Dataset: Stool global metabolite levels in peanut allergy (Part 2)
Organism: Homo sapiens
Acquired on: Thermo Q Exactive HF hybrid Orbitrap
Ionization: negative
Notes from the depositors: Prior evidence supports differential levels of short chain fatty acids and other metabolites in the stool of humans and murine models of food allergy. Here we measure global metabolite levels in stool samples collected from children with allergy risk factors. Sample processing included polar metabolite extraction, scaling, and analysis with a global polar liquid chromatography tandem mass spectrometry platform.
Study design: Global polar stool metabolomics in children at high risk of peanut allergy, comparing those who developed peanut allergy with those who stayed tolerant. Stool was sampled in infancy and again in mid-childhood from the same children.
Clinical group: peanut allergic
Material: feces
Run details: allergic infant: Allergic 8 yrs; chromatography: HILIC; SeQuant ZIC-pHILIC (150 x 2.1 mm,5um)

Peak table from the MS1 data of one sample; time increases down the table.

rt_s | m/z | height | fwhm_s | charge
340 | 190.004 | 8.1e4 | 9 | -
340 | 185.045 | 7.0e4 | 30 | -
340 | 139.039 | 4.7e4 | 19 | -
340 | 183.029 | 4.0e4 | 20 | -
340 | 71.013 | 3.4e4 | 8 | -
341 | 146.061 | 1.1e5 | 8 | -
341 | 125.035 | 8.0e4 | 29 | -
342 | 115.076 | 7.6e4 | 9 | -
342 | 168.013 | 5.5e4 | 19 | -
342 | 152.035 | 5.2e4 | 9 | -
342 | 209.012 | 5.2e4 | 24 | -
342 | 161.082 | 5.1e4 | 5 | -
342 | 114.089 | 4.5e4 | 37 | -
342 | 126.997 | 3.9e4 | 15 | -
342 | 225.076 | 3.5e4 | 37 | -
344 | 162.049 | 5.9e4 | 17 | -
344 | 185.056 | 5.8e4 | 35 | -
344 | 90.970 | 5.0e4 | 16 | -
344 | 98.024 | 4.7e4 | 17 | -
344 | 131.071 | 4.1e4 | 8 | -
344 | 114.055 | 3.8e4 | 9 | -
344 | 89.038 | 3.5e4 | 30 | -
344 | 234.077 | 3.4e4 | 30 | -
345 | 195.052 | 1.9e5 | 30 | -
345 | 114.936 | 5.1e4 | 14 | -
345 | 167.045 | 4.0e4 | 20 | -
346 | 135.045 | 5.2e4 | 36 | -
346 | 127.039 | 3.6e4 | 17 | -
346 | 173.081 | 3.4e4 | 10 | -
348 | 222.077 | 1.0e5 | 33 | -
348 | 168.066 | 9.7e4 | 31 | -
348 | 164.986 | 9.7e4 | 8 | -
348 | 162.048 | 8.3e4 | 15 | -
348 | 271.083 | 6.3e4 | 14 | -
348 | 139.040 | 5.0e4 | 13 | -
348 | 171.102 | 3.9e4 | 15 | -
348 | 237.099 | 3.5e4 | 23 | -
349 | 214.072 | 1.3e5 | 29 | -
349 | 158.045 | 1.1e5 | 26 | -
349 | 112.022 | 1.0e5 | 11 | -
349 | 130.087 | 9.0e4 | 27 | -
349 | 228.087 | 8.3e4 | 37 | -
349 | 164.986 | 7.7e4 | 10 | -
349 | 96.969 | 7.6e4 | 29 | -
349 | 129.055 | 5.6e4 | 16 | -
349 | 171.139 | 4.7e4 | 20 | -
349 | 176.092 | 4.5e4 | 11 | -
349 | 125.023 | 3.7e4 | 16 | -
349 | 240.136 | 3.7e4 | 20 | -
349 | 339.135 | 3.5e4 | 29 | -
351 | 110.998 | 7.5e4 | 11 | -
351 | 226.108 | 3.3e4 | 25 | -
352 | 115.076 | 8.4e4 | 16 | -
352 | 114.055 | 6.2e4 | 8 | -
352 | 159.066 | 4.4e4 | 15 | -
354 | 134.047 | 1.8e5 | 7 | -
354 | 254.071 | 6.3e4 | 19 | -
354 | 149.060 | 4.1e4 | 7 | -
354 | 192.068 | 3.8e4 | 18 | -
355 | 93.034 | 2.0e5 | 29 | -
355 | 121.029 | 9.2e4 | 16 | -
355 | 232.054 | 6.6e4 | 20 | -
355 | 175.061 | 6.2e4 | 24 | -
355 | 114.090 | 4.6e4 | 32 | -
355 | 265.093 | 4.5e4 | 32 | -
355 | 144.066 | 4.2e4 | 26 | -
356 | 182.045 | 1.3e5 | 21 | -
356 | 113.023 | 6.4e4 | 12 | -
356 | 479.265 | 4.4e4 | 28 | 1
359 | 130.087 | 1.0e5 | 53 | -
359 | 96.969 | 7.6e4 | 27 | -
359 | 226.072 | 5.8e4 | 46 | -
359 | 200.092 | 5.2e4 | 32 | -
359 | 132.066 | 4.1e4 | 10 | -
359 | 146.423 | 3.7e4 | 15 | -
360 | 217.119 | 2.1e5 | 48 | -
360 | 187.108 | 1.9e5 | 39 | -
360 | 201.040 | 1.1e5 | 51 | -
360 | 113.024 | 7.9e4 | 19 | -
360 | 114.056 | 7.0e4 | 10 | -
360 | 226.072 | 6.0e4 | 21 | -
360 | 237.061 | 5.8e4 | 26 | -
360 | 234.098 | 5.4e4 | 23 | -
360 | 103.998 | 3.5e4 | 16 | -
361 | 122.024 | 8.2e4 | 10 | -
361 | 187.080 | 3.7e4 | 23 | -
361 | 174.986 | 3.7e4 | 27 | -
361 | 105.001 | 3.3e4 | 12 | -
363 | 73.040 | 1.5e5 | 5 | -
363 | 157.123 | 1.1e5 | 21 | -
363 | 101.024 | 6.9e4 | 41 | -
363 | 206.049 | 5.4e4 | 24 | -
363 | 133.050 | 4.2e4 | 14 | -
363 | 159.066 | 4.1e4 | 12 | -
363 | 215.021 | 4.0e4 | 20 | -
364 | 158.082 | 2.0e5 | 31 | 1
364 | 73.017 | 1.9e5 | 6 | -
364 | 266.089 | 9.1e4 | 20 | -
364 | 259.082 | 7.6e4 | 120 | -
364 | 157.014 | 5.7e4 | 16 | -
364 | 175.061 | 4.0e4 | 17 | -
364 | 104.016 | 3.6e4 | 9 | -
364 | 136.019 | 3.4e4 | 20 | -
365 | 151.984 | 9.8e4 | 16 | -
365 | 115.076 | 6.6e4 | 8 | -
365 | 85.028 | 4.2e4 | 28 | -
365 | 272.114 | 4.2e4 | 31 | -
366 | 125.035 | 8.1e4 | 24 | -
366 | 160.061 | 6.8e4 | 29 | -
366 | 104.017 | 4.0e4 | 14 | -
366 | 166.957 | 3.7e4 | 32 | -
366 | 218.122 | 3.6e4 | 9 | -
368 | 142.061 | 1.3e5 | 14 | -
368 | 75.033 | 7.4e4 | 5 | -
368 | 101.024 | 5.9e4 | 10 | -
368 | 113.561 | 4.2e4 | 14 | -
369 | 125.035 | 1.0e5 | 10 | -
369 | 106.040 | 9.1e4 | 9 | -
369 | 110.975 | 7.9e4 | 11 | -
369 | 122.024 | 7.0e4 | 15 | -
369 | 318.167 | 3.8e4 | 20 | -
370 | 143.034 | 7.5e4 | 25 | -
370 | 255.098 | 7.5e4 | 19 | -
370 | 219.050 | 6.4e4 | 22 | -
370 | 131.034 | 4.9e4 | 15 | -
370 | 161.081 | 4.3e4 | 9 | -
370 | 242.067 | 4.2e4 | 15 | -
370 | 91.039 | 3.8e4 | 23 | -
370 | 232.119 | 3.8e4 | 16 | -
370 | 315.065 | 3.3e4 | 17 | -
372 | 175.024 | 1.7e5 | 22 | -
372 | 200.056 | 9.1e4 | 20 | -
372 | 243.051 | 8.7e4 | 16 | -
372 | 110.975 | 8.7e4 | 15 | -
372 | 136.019 | 5.4e4 | 19 | -
372 | 100.040 | 4.5e4 | 13 | -
372 | 114.936 | 4.4e4 | 21 | -
372 | 217.035 | 4.3e4 | 23 | -
372 | 202.071 | 4.2e4 | 25 | -
372 | 179.038 | 4.1e4 | 24 | -
372 | 227.056 | 4.1e4 | 23 | -
372 | 99.044 | 3.9e4 | 20 | -
372 | 207.050 | 3.9e4 | 10 | -
372 | 124.040 | 3.6e4 | 8 | -
372 | 93.018 | 3.5e4 | 34 | -
372 | 193.017 | 3.4e4 | 20 | -
373 | 160.007 | 1.1e5 | 20 | -
373 | 73.177 | 1.0e5 | 7 | -
373 | 207.049 | 6.7e4 | 15 | -
373 | 158.089 | 5.7e4 | 10 | -
373 | 220.119 | 4.7e4 | 12 | -
373 | 74.993 | 4.0e4 | 18 | -
375 | 254.067 | 1.1e5 | 60 | -
375 | 185.044 | 8.0e4 | 21 | -
375 | 100.039 | 4.4e4 | 21 | -
376 | 373.177 | 1.1e5 | 23 | -
376 | 178.043 | 8.8e4 | 18 | -
376 | 87.029 | 7.5e4 | 35 | -
376 | 257.066 | 7.2e4 | 52 | -
376 | 124.006 | 6.4e4 | 17 | -
376 | 345.177 | 5.4e4 | 15 | -
376 | 145.049 | 5.1e4 | 14 | -
376 | 315.167 | 3.9e4 | 19 | -
376 | 165.076 | 3.6e4 | 11 | -
377 | 110.957 | 6.3e4 | 12 | -
377 | 372.214 | 5.7e4 | 5 | -
379 | 172.061 | 8.6e4 | 25 | -
379 | 101.024 | 7.1e4 | 11 | -
379 | 219.087 | 5.9e4 | 7 | -
379 | 127.039 | 5.5e4 | 21 | -
379 | 96.976 | 5.1e4 | 12 | -
379 | 272.077 | 5.1e4 | 15 | -
379 | 171.029 | 4.9e4 | 8 | -
379 | 285.061 | 4.6e4 | 11 | -
379 | 154.050 | 4.3e4 | 17 | -
380 | 281.099 | 1.7e5 | 23 | -
380 | 155.045 | 1.7e5 | 16 | -
380 | 124.007 | 1.6e5 | 9 | -
380 | 87.008 | 1.3e5 | 12 | -
380 | 74.043 | 8.0e4 | 18 | -
380 | 116.071 | 7.2e4 | 17 | -
380 | 74.989 | 6.3e4 | 31 | -
380 | 161.081 | 5.7e4 | 12 | -
380 | 90.970 | 5.5e4 | 15 | -
380 | 139.006 | 5.2e4 | 15 | -
380 | 189.077 | 5.0e4 | 17 | -
380 | 149.060 | 4.8e4 | 29 | -
380 | 236.085 | 4.7e4 | 33 | -
380 | 129.091 | 4.4e4 | 13 | -
381 | 174.055 | 2.1e5 | 17 | -
381 | 165.030 | 1.9e5 | 19 | -
381 | 198.077 | 1.7e5 | 32 | -
381 | 202.108 | 1.2e5 | 19 | -
381 | 221.023 | 9.8e4 | 21 | -
381 | 158.090 | 8.7e4 | 17 | -
381 | 115.039 | 6.5e4 | 15 | -
381 | 230.088 | 6.0e4 | 5 | -
381 | 219.087 | 4.7e4 | 25 | -
381 | 210.076 | 4.3e4 | 8 | -
381 | 234.069 | 4.1e4 | 11 | -
382 | 144.975 | 1.9e5 | 7 | -
382 | 110.957 | 1.3e5 | 15 | -
382 | 143.107 | 1.1e5 | 13 | -
382 | 437.213 | 9.9e4 | 16 | -
382 | 115.076 | 9.6e4 | 16 | -
382 | 145.050 | 8.8e4 | 25 | -
382 | 171.138 | 7.1e4 | 15 | -
382 | 176.071 | 6.6e4 | 5 | -
382 | 123.901 | 5.9e4 | 11 | -
382 | 298.141 | 5.7e4 | 46 | -
382 | 95.979 | 5.5e4 | 6 | -
382 | 340.104 | 4.6e4 | 23 | -
384 | 258.146 | 1.9e5 | 22 | -
384 | 244.130 | 1.3e5 | 19 | -
384 | 142.050 | 9.5e4 | 29 | -
384 | 189.040 | 8.6e4 | 16 | -
384 | 207.087 | 7.9e4 | 23 | -
384 | 88.039 | 6.5e4 | 11 | -
385 | 209.081 | 2.0e5 | 17 | -
385 | 129.018 | 8.9e4 | 12 | -
385 | 317.150 | 8.7e4 | 25 | -
385 | 315.127 | 7.6e4 | 19 | -
385 | 174.076 | 7.1e4 | 13 | -
385 | 114.935 | 5.7e4 | 18 | -
385 | 169.061 | 5.4e4 | 22 | -
385 | 143.070 | 5.3e4 | 10 | -
385 | 205.034 | 3.8e4 | 21 | -
387 | 147.066 | 2.1e5 | 41 | -
387 | 206.045 | 1.7e5 | 17 | -
387 | 141.055 | 1.5e5 | 23 | -
387 | 183.066 | 1.3e5 | 17 | -
387 | 229.098 | 1.3e5 | 39 | -
387 | 197.045 | 1.1e5 | 31 | -
387 | 271.584 | 9.2e4 | 33 | -
387 | 158.045 | 6.6e4 | 8 | -
387 | 243.081 | 6.3e4 | 12 | -
387 | 87.059 | 5.5e4 | 18 | -
387 | 331.103 | 5.0e4 | 10 | -
387 | 635.308 | 3.9e4 | 12 | -
387 | 74.992 | 3.9e4 | 6 | -
387 | 342.119 | 3.9e4 | 10 | -
387 | 159.066 | 3.6e4 | 20 | -
387 | 222.077 | 3.5e4 | 19 | -
388 | 156.040 | 8.2e4 | 8 | -
388 | 87.030 | 6.0e4 | 14 | -
388 | 169.061 | 5.8e4 | 27 | -
388 | 347.125 | 4.7e4 | 18 | -
388 | 149.081 | 4.7e4 | 14 | -
388 | 150.055 | 4.2e4 | 8 | -
388 | 229.083 | 3.9e4 | 16 | -
388 | 210.040 | 3.7e4 | 20 | -
389 | 215.128 | 1.4e5 | 26 | -
389 | 107.060 | 9.2e4 | 17 | -
389 | 125.000 | 8.8e4 | 16 | -
389 | 106.040 | 8.7e4 | 8 | -
389 | 136.081 | 7.5e4 | 13 | -
389 | 282.111 | 5.6e4 | 8 | -
389 | 244.082 | 5.6e4 | 28 | -
389 | 186.077 | 5.5e4 | 29 | -
389 | 315.145 | 5.3e4 | 11 | -
389 | 273.098 | 5.1e4 | 22 | -
389 | 150.056 | 5.0e4 | 19 | -
389 | 341.088 | 4.5e4 | 29 | -
389 | 252.034 | 4.2e4 | 12 | -
389 | 142.081 | 3.6e4 | 25 | -
389 | 266.103 | 3.6e4 | 14 | -
389 | 355.151 | 3.6e4 | 13 | -
391 | 113.024 | 9.4e4 | 27 | -
391 | 244.130 | 7.6e4 | 14 | -
391 | 273.171 | 7.1e4 | 27 | -
391 | 129.019 | 6.7e4 | 6 | -
391 | 169.098 | 4.0e4 | 18 | -
391 | 288.081 | 3.5e4 | 9 | -
391 | 216.051 | 3.5e4 | 45 | -
392 | 116.071 | 7.9e4 | 26 | -
392 | 88.039 | 7.2e4 | 37 | -
392 | 210.125 | 4.4e4 | 27 | -
392 | 149.060 | 4.4e4 | 24 | -
392 | 164.549 | 4.1e4 | 12 | -
392 | 92.021 | 3.8e4 | 22 | -
392 | 225.113 | 3.8e4 | 28 | -
392 | 125.035 | 3.8e4 | 14 | -
394 | 143.071 | 9.2e4 | 18 | -
394 | 84.950 | 7.0e4 | 12 | -
394 | 207.087 | 6.7e4 | 11 | -
394 | 115.039 | 5.5e4 | 19 | -
394 | 196.061 | 5.2e4 | 19 | -
394 | 123.901 | 4.3e4 | 6 | -
394 | 184.061 | 4.2e4 | 25 | -
395 | 134.047 | 1.2e5 | 7 | -
395 | 240.087 | 1.2e5 | 26 | -
395 | 208.061 | 9.1e4 | 21 | -
395 | 136.081 | 6.8e4 | 8 | -
395 | 169.050 | 5.3e4 | 13 | -
395 | 122.032 | 4.1e4 | 9 | -
395 | 158.094 | 4.0e4 | 7 | -
397 | 152.042 | 6.9e4 | 13 | -
397 | 234.170 | 5.4e4 | 15 | -
397 | 274.141 | 3.7e4 | 35 | -
397 | 209.103 | 3.5e4 | 16 | -
397 | 114.019 | 3.4e4 | 9 | -
398 | 175.024 | 1.3e5 | 14 | -
398 | 156.041 | 1.3e5 | 15 | -
398 | 106.042 | 1.2e5 | 15 | -
398 | 109.029 | 9.0e4 | 15 | -
398 | 139.039 | 8.3e4 | 12 | -
398 | 108.021 | 6.6e4 | 13 | -
398 | 223.064 | 6.5e4 | 20 | -
398 | 166.957 | 3.7e4 | 42 | -
398 | 187.117 | 3.7e4 | 15 | -
399 | 238.072 | 1.9e5 | 15 | 1
399 | 145.050 | 7.0e4 | 16 | -
399 | 106.041 | 6.7e4 | 18 | -
399 | 169.050 | 6.2e4 | 9 | -
399 | 158.094 | 6.0e4 | 7 | -
399 | 175.061 | 5.9e4 | 15 | -
399 | 544.176 | 5.0e4 | 26 | 1
399 | 111.044 | 4.9e4 | 17 | -
399 | 191.019 | 4.5e4 | 20 | -
399 | 186.048 | 4.5e4 | 7 | -
399 | 213.087 | 4.4e4 | 26 | -
399 | 167.035 | 4.1e4 | 17 | -
399 | 129.019 | 4.0e4 | 20 | -
399 | 262.083 | 4.0e4 | 18 | -
399 | 174.986 | 3.9e4 | 25 | -
399 | 135.073 | 3.8e4 | 11 | -
399 | 252.087 | 3.4e4 | 26 | -
401 | 142.050 | 1.2e5 | 29 | -
401 | 209.054 | 6.8e4 | 18 | -
401 | 143.034 | 5.3e4 | 33 | -
401 | 271.155 | 4.2e4 | 27 | -
401 | 114.935 | 4.1e4 | 14 | -
401 | 129.055 | 4.0e4 | 25 | -
401 | 167.034 | 3.3e4 | 15 | -
402 | 188.075 | 1.4e5 | 12 | -
402 | 303.072 | 9.2e4 | 22 | 1
402 | 139.039 | 8.7e4 | 14 | -
402 | 108.021 | 6.7e4 | 8 | -
402 | 164.057 | 6.4e4 | 15 | -
402 | 95.979 | 4.8e4 | 22 | -
402 | 273.061 | 4.3e4 | 39 | -
402 | 317.197 | 3.6e4 | 35 | -
403 | 143.071 | 8.1e4 | 12 | -
403 | 193.071 | 7.2e4 | 20 | -
403 | 74.993 | 4.1e4 | 31 | -
403 | 94.963 | 3.6e4 | 18 | -
403 | 157.050 | 3.4e4 | 26 | -
405 | 314.124 | 1.2e5 | 22 | -
405 | 158.094 | 4.5e4 | 13 | -
405 | 122.024 | 4.1e4 | 20 | -
405 | 272.086 | 4.0e4 | 31 | -
405 | 236.056 | 4.0e4 | 20 | -
405 | 135.044 | 3.6e4 | 20 | -
405 | 160.040 | 3.4e4 | 11 | -
406 | 114.019 | 9.1e4 | 16 | -
406 | 141.055 | 5.7e4 | 6 | -
406 | 92.021 | 4.0e4 | 17 | -
406 | 207.520 | 3.4e4 | 18 | -
407 | 157.086 | 7.2e4 | 8 | -
407 | 234.098 | 7.2e4 | 25 | -
407 | 245.093 | 5.3e4 | 17 | -
407 | 141.066 | 3.6e4 | 8 | -
409 | 311.135 | 1.7e5 | 23 | -
409 | 175.061 | 6.8e4 | 21 | -
409 | 123.901 | 5.2e4 | 21 | -
409 | 197.045 | 4.6e4 | 13 | -
409 | 137.024 | 4.4e4 | 22 | -
409 | 189.076 | 4.1e4 | 50 | -
409 | 135.073 | 3.7e4 | 16 | -
409 | 135.045 | 3.3e4 | 24 | -
411 | 206.049 | 5.5e4 | 25 | -
411 | 88.048 | 4.5e4 | 11 | -
413 | 306.058 | 8.7e4 | 21 | -
413 | 115.076 | 8.4e4 | 16 | -
413 | 130.050 | 5.8e4 | 9 | -
413 | 206.049 | 5.4e4 | 11 | -
413 | 95.979 | 4.1e4 | 17 | -
413 | 85.029 | 3.9e4 | 23 | -
413 | 149.071 | 3.6e4 | 19 | -
413 | 93.000 | 3.4e4 | 28 | -
415 | 201.113 | 4.0e4 | 23 | -
415 | 87.059 | 3.4e4 | 13 | -
415 | 138.056 | 3.3e4 | 29 | -
417 | 98.024 | 3.6e4 | 37 | -
417 | 175.025 | 3.4e4 | 9 | -
418 | 122.065 | 6.7e4 | 12 | -
418 | 158.094 | 4.2e4 | 11 | -
419 | 129.055 | 3.8e4 | 15 | -
420 | 164.035 | 1.5e5 | 18 | -
420 | 149.081 | 1.2e5 | 20 | -
420 | 276.781 | 1.1e5 | 41 | -
420 | 142.087 | 1.1e5 | 17 | -
420 | 415.676 | 1.0e5 | 67 | -
420 | 177.076 | 7.9e4 | 20 | -
420 | 116.071 | 7.9e4 | 8 | -
420 | 180.107 | 4.9e4 | 17 | -
420 | 459.208 | 4.7e4 | 25 | -
420 | 154.050 | 4.7e4 | 15 | -
420 | 157.086 | 4.6e4 | 29 | -
420 | 174.985 | 4.0e4 | 19 | -
